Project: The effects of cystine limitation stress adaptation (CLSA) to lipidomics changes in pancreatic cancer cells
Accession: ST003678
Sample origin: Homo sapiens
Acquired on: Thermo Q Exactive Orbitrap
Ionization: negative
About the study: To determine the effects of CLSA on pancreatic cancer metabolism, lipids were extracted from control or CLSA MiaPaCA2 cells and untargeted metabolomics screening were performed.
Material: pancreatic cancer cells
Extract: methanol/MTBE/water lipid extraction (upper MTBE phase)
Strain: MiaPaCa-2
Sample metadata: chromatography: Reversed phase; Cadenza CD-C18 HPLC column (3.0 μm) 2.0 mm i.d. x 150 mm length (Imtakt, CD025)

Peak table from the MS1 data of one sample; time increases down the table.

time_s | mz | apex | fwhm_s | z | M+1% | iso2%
940 | 394.9765 | 9.4e4 | 79 | - | - | -
940 | 357.1190 | 8.7e4 | 30 | - | - | -
940 | 764.5283 | 8.5e4 | 15 | - | - | -
940 | 523.2397 | 7.5e4 | 67 | - | - | -
940 | 611.2950 | 7.3e4 | 42 | - | - | -
940 | 255.2332 | 7.2e4 | 47 | - | - | -
940 | 400.9100 | 7.1e4 | 25 | - | - | -
940 | 165.0565 | 7.0e4 | 39 | - | - | -
940 | 473.1654 | 6.8e4 | 77 | - | - | -
943 | 285.2072 | 9.7e4 | 55 | - | - | -
943 | 533.2235 | 8.3e4 | 22 | - | - | -
943 | 519.0269 | 6.4e4 | 32 | - | - | -
943 | 212.9798 | 6.0e4 | 67 | - | - | -
946 | 756.5241 | 2.7e5 | 15 | 1 | 47 | -
946 | 931.5393 | 1.6e5 | 11 | - | - | -
946 | 731.5385 | 1.6e5 | 15 | - | - | -
946 | 150.0028 | 9.9e4 | 78 | - | - | -
946 | 517.1914 | 6.9e4 | 34 | - | - | -
946 | 269.1394 | 6.8e4 | 70 | - | - | -
946 | 579.3035 | 6.6e4 | 84 | - | - | -
946 | 487.0206 | 6.2e4 | 20 | - | - | -
946 | 385.1507 | 6.0e4 | 54 | - | - | -
946 | 310.9313 | 5.9e4 | 41 | - | - | -
946 | 299.1867 | 5.8e4 | 23 | - | - | -
946 | 264.9916 | 5.7e4 | 60 | - | - | -
946 | 259.1550 | 5.2e4 | 20 | - | - | -
946 | 311.1504 | 4.9e4 | 29 | - | - | -
949 | 805.4924 | 5.2e5 | 11 | 1 | 42 | -
949 | 167.0722 | 9.6e4 | 30 | - | - | -
949 | 204.9572 | 9.5e4 | 36 | - | - | -
949 | 402.0070 | 7.3e4 | 17 | - | - | -
949 | 551.2341 | 6.0e4 | 55 | - | - | -
951 | 834.5123 | 5.1e5 | 11 | - | - | -
951 | 734.4790 | 4.7e5 | 14 | 1 | 42 | -
951 | 144.0676 | 9.3e4 | 49 | - | - | -
951 | 455.0144 | 9.2e4 | 27 | - | - | -
951 | 293.1245 | 7.0e4 | 20 | - | - | -
951 | 297.1346 | 5.9e4 | 34 | - | - | -
955 | 299.9192 | 1.4e5 | 26 | - | - | -
955 | 760.5199 | 1.1e5 | 14 | - | - | -
955 | 419.1561 | 9.0e4 | 42 | - | - | -
955 | 577.2881 | 8.7e4 | 60 | - | - | -
955 | 311.9750 | 8.3e4 | 42 | - | - | -
955 | 203.0344 | 7.8e4 | 17 | - | - | -
955 | 335.0141 | 7.6e4 | 42 | - | - | -
955 | 399.1664 | 7.0e4 | 45 | - | - | -
955 | 589.2509 | 6.1e4 | 43 | - | - | -
958 | 763.5660 | 1.7e5 | 23 | - | - | -
958 | 890.5229 | 1.5e5 | 12 | - | - | -
958 | 194.0829 | 9.4e4 | 43 | - | - | -
958 | 289.1660 | 9.4e4 | 33 | - | - | -
958 | 531.2449 | 8.1e4 | 39 | - | - | -
958 | 368.9997 | 6.5e4 | 39 | - | - | -
958 | 341.1612 | 6.3e4 | 36 | - | - | -
960 | 794.5761 | 2.0e5 | 11 | - | - | -
960 | 313.1296 | 1.1e5 | 39 | - | - | -
960 | 459.2242 | 9.9e4 | 20 | - | - | -
960 | 351.0091 | 8.9e4 | 18 | - | - | -
960 | 415.1614 | 8.3e4 | 45 | - | - | -
963 | 311.2958 | 2.6e5 | 9 | - | - | -
963 | 744.4855 | 1.5e5 | 12 | - | - | -
963 | 185.1191 | 1.0e5 | 16 | - | - | -
963 | 260.1222 | 9.9e4 | 21 | - | - | -
963 | 387.0265 | 9.8e4 | 103 | - | - | -
963 | 190.9292 | 9.4e4 | 27 | - | - | -
963 | 207.9318 | 8.3e4 | 33 | - | - | -
963 | 275.0773 | 5.0e4 | 51 | - | - | -
965 | 916.5371 | 4.4e5 | 25 | 1 | 64 | -
965 | 808.5395 | 1.9e5 | 9 | 1 | 47 | -
965 | 421.1722 | 1.1e5 | 87 | - | - | -
965 | 269.1760 | 1.1e5 | 25 | - | - | -
965 | 216.0964 | 1.0e5 | 12 | - | - | -
965 | 529.2283 | 7.8e4 | 15 | - | - | -
965 | 301.0119 | 4.7e4 | 19 | - | - | -
967 | 831.5074 | 3.8e5 | 13 | 1 | 34 | -
967 | 505.2656 | 1.5e5 | 30 | - | - | -
967 | 365.3430 | 1.3e5 | 19 | - | - | -
967 | 865.5423 | 9.4e4 | 10 | - | - | -
967 | 363.3276 | 8.9e4 | 9 | - | - | -
970 | 547.4004 | 2.5e5 | 10 | - | - | -
970 | 773.5218 | 1.9e5 | 13 | - | - | -
970 | 844.9540 | 1.3e5 | 69 | - | - | -
970 | 180.9902 | 1.3e5 | 106 | - | - | -
970 | 365.1821 | 1.0e5 | 26 | - | - | -
970 | 533.2602 | 9.6e4 | 28 | - | - | -
970 | 219.0879 | 9.3e4 | 25 | - | - | -
970 | 141.0568 | 9.1e4 | 22 | - | - | -
970 | 461.1663 | 8.1e4 | 48 | - | - | -
970 | 327.1453 | 4.9e4 | 35 | - | - | -
973 | 710.4806 | 2.1e5 | 10 | - | - | -
973 | 337.0297 | 1.6e5 | 90 | - | - | -
973 | 547.2394 | 1.3e5 | 15 | - | - | -
973 | 276.9919 | 1.2e5 | 111 | - | - | -
973 | 163.0522 | 1.2e5 | 26 | - | - | -
973 | 321.1558 | 1.0e5 | 61 | - | - | -
973 | 172.0988 | 8.2e4 | 42 | - | - | -
973 | 202.0810 | 6.6e4 | 45 | - | - | -
973 | 257.1761 | 6.3e4 | 51 | - | - | -
976 | 678.4759 | 4.2e5 | 12 | - | - | -
976 | 367.3586 | 2.7e5 | 21 | - | - | -
976 | 213.1503 | 1.3e5 | 30 | - | - | -
976 | 591.2665 | 8.4e4 | 38 | - | - | -
976 | 163.0410 | 7.7e4 | 34 | - | - | -
976 | 323.1352 | 6.5e4 | 19 | - | - | -
976 | 387.1291 | 6.2e4 | 19 | - | - | -
976 | 444.9734 | 5.6e4 | 31 | - | - | -
979 | 820.5754 | 5.6e5 | 15 | 1 | 52 | 23
979 | 146.9669 | 1.4e5 | 19 | - | - | -
979 | 413.3640 | 1.2e5 | 19 | - | - | -
979 | 431.2293 | 1.0e5 | 26 | - | - | -
979 | 384.9356 | 8.9e4 | 19 | - | - | -
979 | 452.1776 | 7.8e4 | 12 | - | - | -
979 | 313.1660 | 7.2e4 | 22 | - | - | -
979 | 595.2983 | 7.1e4 | 22 | - | - | -
979 | 334.1232 | 6.8e4 | 27 | - | - | -
979 | 561.2929 | 6.1e4 | 30 | - | - | -
982 | 341.0045 | 1.4e5 | 24 | - | - | -
982 | 431.1557 | 1.1e5 | 25 | - | - | -
982 | 375.2029 | 1.1e5 | 37 | - | - | -
982 | 225.0773 | 9.3e4 | 15 | - | - | -
982 | 261.1343 | 6.9e4 | 12 | - | - | -
985 | 942.5550 | 2.7e5 | 15 | 1 | 53 | -
985 | 855.5100 | 1.6e5 | 19 | - | - | -
985 | 223.0204 | 1.2e5 | 100 | - | - | -
985 | 746.5012 | 1.1e5 | 12 | - | - | -
985 | 271.1916 | 8.9e4 | 70 | - | - | -
985 | 451.2188 | 8.4e4 | 21 | - | - | -
985 | 301.1659 | 7.9e4 | 21 | - | - | -
985 | 216.0136 | 7.6e4 | 90 | - | - | -
985 | 481.4265 | 7.5e4 | 19 | - | - | -
985 | 501.2343 | 7.3e4 | 18 | - | - | -
985 | 436.1915 | 6.7e4 | 31 | - | - | -
988 | 857.5247 | 1.8e5 | 12 | - | - | -
988 | 160.0705 | 1.2e5 | 24 | - | - | -
988 | 249.0982 | 4.6e4 | 24 | - | - | -
992 | 285.1345 | 1.4e5 | 12 | - | - | -
992 | 362.1547 | 1.0e5 | 14 | - | - | -
992 | 561.2564 | 9.7e4 | 9 | - | - | -
994 | 439.4163 | 4.1e5 | 72 | - | - | -
994 | 226.9953 | 2.2e5 | 182 | - | - | -
994 | 253.1447 | 1.1e5 | 14 | - | - | -
994 | 429.1771 | 9.3e4 | 17 | - | - | -
997 | 790.4902 | 5.5e5 | 9 | - | - | -
997 | 787.5267 | 5.4e5 | 9 | 1 | 69 | -
997 | 590.4206 | 3.3e5 | 9 | - | - | -
997 | 244.9857 | 3.3e5 | 103 | - | - | -
997 | 231.1241 | 1.0e5 | 21 | - | - | -
999 | 794.5598 | 5.0e5 | 8 | - | - | -
999 | 659.5112 | 5.0e5 | 8 | - | - | -
999 | 1066.6609 | 3.4e5 | 11 | - | - | -
999 | 391.0018 | 7.0e4 | 35 | - | - | -
1000 | 608.2470 | 4.9e5 | 8 | - | - | -
1000 | 869.5248 | 4.5e5 | 9 | 1 | 62 | -
1000 | 154.9751 | 4.4e5 | 32 | - | - | -
1000 | 459.3702 | 8.7e4 | 8 | - | - | -
1002 | 299.1502 | 1.2e5 | 57 | - | - | -
1002 | 285.2074 | 1.1e5 | 14 | - | - | -
1006 | 694.5074 | 4.5e5 | 8 | - | - | -
1006 | 476.8766 | 2.2e5 | 44 | - | - | -
1008 | 714.5034 | 2.5e5 | 7 | - | - | -
1008 | 373.1872 | 1.7e5 | 77 | - | - | -
1008 | 343.1400 | 1.6e5 | 38 | - | - | -
1008 | 163.0522 | 8.6e4 | 41 | - | - | -
1010 | 813.5421 | 5.3e5 | 10 | 1 | 51 | -
1010 | 758.5450 | 2.1e5 | 9 | - | - | -
1010 | 160.0705 | 1.5e5 | 13 | - | - | -
1010 | 449.2031 | 1.5e5 | 28 | - | - | -
1012 | 273.0168 | 2.1e5 | 194 | - | - | -
1012 | 355.0202 | 2.0e5 | 52 | - | - | -
1012 | 417.1771 | 2.0e5 | 18 | - | - | -
1012 | 403.1614 | 1.8e5 | 16 | - | - | -
1012 | 461.2035 | 1.8e5 | 19 | - | - | -
1012 | 493.2296 | 1.7e5 | 19 | - | - | -
1012 | 521.2602 | 1.7e5 | 19 | - | - | -
1012 | 421.2087 | 1.6e5 | 20 | - | - | -
1012 | 321.1193 | 1.6e5 | 8 | - | - | -
1012 | 155.0724 | 1.5e5 | 12 | - | - | -
1012 | 203.0932 | 1.5e5 | 34 | - | - | -
1012 | 519.2449 | 1.5e5 | 9 | - | - | -
1012 | 223.0205 | 1.5e5 | 33 | - | - | -
1012 | 359.1351 | 1.3e5 | 32 | - | - | -
1012 | 387.0265 | 1.2e5 | 37 | - | - | -
1012 | 373.1509 | 1.2e5 | 38 | - | - | -
1012 | 205.0723 | 6.5e4 | 10 | - | - | -
1015 | 772.5183 | 4.1e5 | 15 | - | - | -
1015 | 194.9892 | 3.9e5 | 421 | - | - | -
1015 | 344.9794 | 2.2e5 | 62 | - | - | -
1015 | 315.1088 | 1.5e5 | 35 | - | - | -
1015 | 255.0265 | 1.4e5 | 14 | - | - | -
1015 | 199.0619 | 1.3e5 | 19 | - | - | -
1015 | 421.1722 | 9.3e4 | 10 | - | - | -
1015 | 152.0362 | 6.1e4 | 35 | - | - | -
1018 | 249.9783 | 3.9e5 | 21 | - | - | -
1018 | 158.9794 | 2.6e5 | 44 | - | - | -
1018 | 229.1084 | 2.0e5 | 20 | - | - | -
1018 | 433.2085 | 1.6e5 | 15 | - | - | -
1018 | 433.1722 | 1.4e5 | 37 | - | - | -
1018 | 445.2086 | 1.3e5 | 32 | - | - | -
1018 | 194.0829 | 1.2e5 | 31 | - | - | -
1018 | 144.0675 | 6.4e4 | 12 | - | - | -
1021 | 837.5553 | 3.5e5 | 17 | - | - | -
1021 | 255.0877 | 1.7e5 | 17 | - | - | -
1021 | 472.8829 | 1.6e5 | 18 | - | - | -
1021 | 345.1195 | 7.3e4 | 30 | - | - | -
1023 | 173.1190 | 9.4e4 | 40 | - | - | -
1023 | 383.0154 | 7.4e4 | 22 | - | - | -
1023 | 311.9747 | 7.0e4 | 29 | - | - | -
1023 | 505.2658 | 6.4e4 | 27 | - | - | -
1023 | 191.0144 | 5.2e4 | 22 | - | - | -
1025 | 804.4847 | 2.4e5 | 7 | - | - | -
1025 | 951.2409 | 2.1e5 | 13 | - | - | -
1025 | 936.5244 | 1.6e5 | 19 | - | - | -
1025 | 233.1034 | 9.1e4 | 33 | - | - | -
1025 | 274.1013 | 7.3e4 | 19 | - | - | -
1025 | 335.0139 | 5.0e4 | 33 | - | - | -
1028 | 291.0075 | 2.8e5 | 58 | - | - | -
1028 | 323.0139 | 2.3e5 | 36 | - | - | -
1028 | 808.5547 | 2.1e5 | 9 | - | - | -
1028 | 175.0619 | 2.0e5 | 22 | - | - | -
1028 | 347.1714 | 1.5e5 | 19 | - | - | -
1028 | 557.4332 | 1.3e5 | 15 | - | - | -
1028 | 241.1449 | 9.5e4 | 37 | - | - | -
1028 | 243.1968 | 9.1e4 | 34 | - | - | -
1028 | 250.1451 | 8.2e4 | 15 | - | - | -
1028 | 231.1242 | 5.6e4 | 25 | - | - | -
1030 | 764.5218 | 3.4e5 | 23 | - | - | -
1030 | 259.0011 | 3.1e5 | 50 | - | - | -
1030 | 154.9751 | 2.8e5 | 18 | - | - | -
1030 | 405.0173 | 2.1e5 | 16 | - | - | -
1030 | 804.5230 | 1.8e5 | 11 | - | - | -
1030 | 337.0296 | 1.4e5 | 36 | - | - | -
1030 | 243.1602 | 1.3e5 | 28 | - | - | -
1030 | 189.0411 | 1.2e5 | 34 | - | - | -
1030 | 433.0118 | 1.2e5 | 21 | - | - | -
1030 | 215.0567 | 1.1e5 | 27 | - | - | -
1030 | 230.9865 | 7.0e4 | 33 | - | - | -
1030 | 186.1142 | 5.6e4 | 28 | - | - | -
1033 | 926.5962 | 4.0e5 | 12 | 1 | 77 | -
1033 | 144.9927 | 2.7e5 | 46 | - | - | -
1033 | 918.5530 | 2.5e5 | 27 | 1 | 38 | -
1033 | 241.0109 | 2.4e5 | 38 | - | - | -
1033 | 904.6056 | 1.7e5 | 15 | - | - | -
1033 | 853.5773 | 1.6e5 | 26 | - | - | -
1033 | 239.0929 | 1.4e5 | 22 | - | - | -
1033 | 248.9603 | 1.2e5 | 12 | - | - | -
1033 | 255.0264 | 1.2e5 | 15 | - | - | -
1033 | 212.9998 | 1.1e5 | 40 | - | - | -
1033 | 185.1190 | 1.1e5 | 33 | - | - | -
1033 | 276.0349 | 1.1e5 | 37 | - | - | -
1033 | 158.0830 | 1.1e5 | 15 | - | - | -
1033 | 172.0988 | 1.1e5 | 29 | - | - | -
1033 | 505.2293 | 1.0e5 | 24 | - | - | -
1036 | 892.5376 | 3.8e5 | 13 | - | - | -
1036 | 276.9918 | 1.5e5 | 13 | - | - | -
1036 | 401.1825 | 1.2e5 | 25 | - | - | -
1036 | 349.1506 | 1.2e5 | 25 | - | - | -
1036 | 178.9786 | 1.1e5 | 30 | - | - | -
1036 | 149.0253 | 1.0e5 | 15 | - | - | -
1036 | 387.1664 | 9.8e4 | 38 | - | - | -
1036 | 290.1330 | 9.8e4 | 25 | - | - | -
1036 | 394.9764 | 9.6e4 | 15 | - | - | -
1036 | 305.1609 | 8.8e4 | 31 | - | - | -
1040 | 479.2139 | 1.7e5 | 35 | - | - | -
1040 | 239.1292 | 1.3e5 | 35 | - | - | -
1040 | 145.0879 | 1.3e5 | 21 | - | - | -
1040 | 603.4386 | 1.2e5 | 9 | - | - | -
1040 | 437.0237 | 6.0e4 | 22 | - | - | -
1043 | 894.5520 | 3.3e5 | 20 | - | - | -
1043 | 341.0046 | 1.5e5 | 43 | - | - | -
1046 | 257.9394 | 3.8e5 | 14 | - | - | -
1048 | 425.3642 | 5.1e5 | 10 | - | - | -
1048 | 263.1137 | 1.7e5 | 41 | - | - | -
1051 | 481.4268 | 3.6e5 | 45 | - | - | -
1051 | 511.4735 | 2.1e5 | 22 | - | - | -
1051 | 229.1449 | 2.1e5 | 50 | - | - | -
1051 | 206.9733 | 1.8e5 | 45 | - | - | -
1053 | 865.5858 | 4.3e5 | 7 | - | - | -
1053 | 173.0100 | 3.7e5 | 10 | - | - | -
1053 | 162.9833 | 3.2e5 | 24 | - | - | -
1058 | 180.9902 | 1.6e5 | 21 | - | - | -
1058 | 197.0825 | 7.8e4 | 11 | - | - | -
1061 | 924.6324 | 3.2e5 | 8 | - | - | -
1061 | 333.1558 | 2.3e5 | 12 | - | - | -
1061 | 373.1508 | 8.7e4 | 33 | - | - | -
1064 | 143.0358 | 2.4e5 | 40 | - | - | -
1064 | 373.0110 | 2.0e5 | 20 | - | - | -
1064 | 387.1668 | 1.1e5 | 33 | - | - | -
1066 | 795.5236 | 4.3e5 | 9 | 1 | 46 | -
1066 | 759.5723 | 2.6e5 | 12 | - | - | -
1066 | 186.1143 | 6.4e4 | 15 | - | - | -
1068 | 944.5705 | 5.6e5 | 14 | 1 | 67 | -
1068 | 928.6106 | 3.8e5 | 9 | 1 | 59 | -
1068 | 241.0109 | 2.1e5 | 19 | - | - | -
1068 | 308.9983 | 2.1e5 | 11 | - | - | -
1068 | 154.9752 | 2.0e5 | 29 | - | - | -
1068 | 405.0174 | 9.8e4 | 34 | - | - | -
1068 | 160.0705 | 7.9e4 | 29 | - | - | -
1068 | 455.0142 | 5.7e4 | 29 | - | - | -
1070 | 844.9543 | 2.4e5 | 57 | - | - | -
1070 | 257.1398 | 8.1e4 | 29 | - | - | -
1070 | 255.0262 | 7.2e4 | 26 | - | - | -
1073 | 169.0515 | 1.8e5 | 28 | - | - | -
1073 | 479.2139 | 1.1e5 | 33 | - | - | -
1073 | 451.0395 | 8.8e4 | 19 | - | - | -
1073 | 867.5530 | 7.7e4 | 10 | - | - | -
1073 | 212.9997 | 6.8e4 | 29 | - | - | -
1073 | 329.1247 | 6.7e4 | 29 | - | - | -
1073 | 255.1239 | 6.2e4 | 20 | - | - | -
1075 | 734.5366 | 5.1e5 | 23 | 1 | 41 | -
1075 | 365.3432 | 4.2e5 | 10 | - | - | -
1075 | 411.3486 | 3.5e5 | 10 | - | - | -
1075 | 261.0981 | 2.4e5 | 23 | - | - | -
1075 | 243.1240 | 2.4e5 | 36 | - | - | -
1075 | 144.0464 | 2.3e5 | 30 | - | - | -
1075 | 474.8795 | 2.1e5 | 35 | - | - | -
1075 | 482.4306 | 1.7e5 | 17 | - | - | -
1075 | 276.0350 | 1.1e5 | 24 | - | - | -
1075 | 216.0136 | 6.5e4 | 16 | - | - | -
1077 | 215.1293 | 2.6e5 | 40 | - | - | -
1077 | 275.1138 | 1.7e5 | 24 | - | - | -
1077 | 303.1452 | 1.7e5 | 33 | - | - | -
1077 | 158.0831 | 1.5e5 | 25 | - | - | -
1077 | 347.1353 | 1.5e5 | 41 | - | - | -
1077 | 317.1608 | 1.4e5 | 31 | - | - | -
1077 | 405.1772 | 1.3e5 | 36 | - | - | -
1077 | 239.0929 | 1.3e5 | 31 | - | - | -
1077 | 321.1196 | 1.2e5 | 9 | - | - | -
1077 | 335.1352 | 8.2e4 | 18 | - | - | -
1077 | 347.1715 | 6.5e4 | 29 | - | - | -
1081 | 822.5692 | 3.8e5 | 12 | - | - | -
1081 | 231.0878 | 3.3e5 | 38 | - | - | -
1081 | 903.6010 | 3.2e5 | 12 | - | - | -
1081 | 821.5226 | 2.6e5 | 15 | - | - | -
1081 | 786.5698 | 2.1e5 | 13 | 1 | 42 | -
1081 | 323.0140 | 2.0e5 | 18 | - | - | -
1081 | 229.1449 | 1.7e5 | 26 | - | - | -
1081 | 315.1453 | 1.7e5 | 20 | - | - | -
1081 | 297.2438 | 1.7e5 | 45 | - | - | -
1081 | 229.1085 | 1.6e5 | 33 | - | - | -
1081 | 305.0234 | 1.4e5 | 34 | - | - | -
1081 | 315.1089 | 1.3e5 | 33 | - | - | -
1081 | 447.2244 | 1.3e5 | 19 | - | - | -
1081 | 227.1294 | 1.2e5 | 26 | - | - | -
1081 | 163.0523 | 1.1e5 | 24 | - | - | -
1081 | 433.2085 | 1.1e5 | 23 | - | - | -
1081 | 255.0876 | 1.1e5 | 33 | - | - | -
1081 | 318.1280 | 1.1e5 | 13 | - | - | -
1081 | 253.1448 | 1.0e5 | 19 | - | - | -
1081 | 189.0777 | 9.4e4 | 13 | - | - | -
1081 | 387.0267 | 9.2e4 | 13 | - | - | -
1081 | 345.1197 | 9.2e4 | 16 | - | - | -
1081 | 379.1618 | 8.4e4 | 12 | - | - | -
1084 | 760.5555 | 5.4e5 | 16 | 1 | 33 | -
1084 | 231.9320 | 3.5e5 | 21 | - | - | -
1084 | 345.1560 | 3.0e5 | 21 | - | - | -
1084 | 772.5281 | 2.9e5 | 13 | - | - | -
1084 | 871.5406 | 2.5e5 | 17 | - | - | -
1084 | 144.9927 | 2.3e5 | 24 | - | - | -
1084 | 331.1402 | 2.3e5 | 21 | - | - | -
1084 | 403.1981 | 2.0e5 | 18 | - | - | -
1084 | 407.1927 | 1.8e5 | 21 | - | - | -
1084 | 161.0465 | 1.8e5 | 26 | - | - | -
1084 | 226.9955 | 1.7e5 | 16 | - | - | -
1084 | 333.1196 | 1.7e5 | 23 | - | - | -
1084 | 283.1190 | 1.5e5 | 24 | - | - | -
1084 | 199.0619 | 1.5e5 | 24 | - | - | -
1084 | 213.1140 | 1.3e5 | 19 | - | - | -
1084 | 477.2350 | 1.3e5 | 16 | - | - | -
1084 | 257.9394 | 1.2e5 | 19 | - | - | -
1084 | 289.0931 | 1.2e5 | 33 | - | - | -
1084 | 239.1294 | 1.2e5 | 24 | - | - | -
1084 | 373.1874 | 1.0e5 | 38 | - | - | -
1084 | 431.1933 | 9.6e4 | 13 | - | - | -
1084 | 215.0569 | 9.1e4 | 16 | - | - | -
1084 | 519.2447 | 8.6e4 | 13 | - | - | -
1084 | 472.8827 | 8.4e4 | 13 | - | - | -
1087 | 476.8769 | 2.6e5 | 37 | - | - | -
1087 | 243.0876 | 2.2e5 | 19 | - | - | -
1087 | 299.1140 | 1.8e5 | 36 | - | - | -
1087 | 217.0723 | 1.8e5 | 30 | - | - | -
1087 | 363.1666 | 1.7e5 | 19 | - | - | -
1087 | 463.2191 | 1.7e5 | 26 | - | - | -
1087 | 273.0168 | 1.6e5 | 30 | - | - | -
1087 | 269.2123 | 1.6e5 | 13 | - | - | -
1087 | 521.2604 | 1.6e5 | 16 | - | - | -
1087 | 391.1976 | 1.4e5 | 27 | - | - | -
1087 | 467.4475 | 1.3e5 | 13 | - | - | -
1087 | 401.1822 | 1.2e5 | 19 | - | - | -
1087 | 344.9795 | 1.2e5 | 13 | - | - | -
1087 | 276.9921 | 1.2e5 | 33 | - | - | -
1087 | 203.0934 | 6.8e4 | 13 | - | - | -
1091 | 359.1715 | 1.8e5 | 38 | - | - | -
1091 | 169.0877 | 1.7e5 | 14 | - | - | -
1091 | 329.1609 | 1.5e5 | 14 | - | - | -
1091 | 332.2809 | 1.5e5 | 10 | - | - | -
1096 | 921.5706 | 4.3e5 | 15 | - | - | -
1096 | 920.5693 | 4.1e5 | 12 | - | - | -
1096 | 234.1584 | 3.4e5 | 26 | - | - | -
1098 | 747.5187 | 4.2e5 | 18 | - | - | -
1103 | 249.9784 | 3.0e5 | 10 | - | - | -
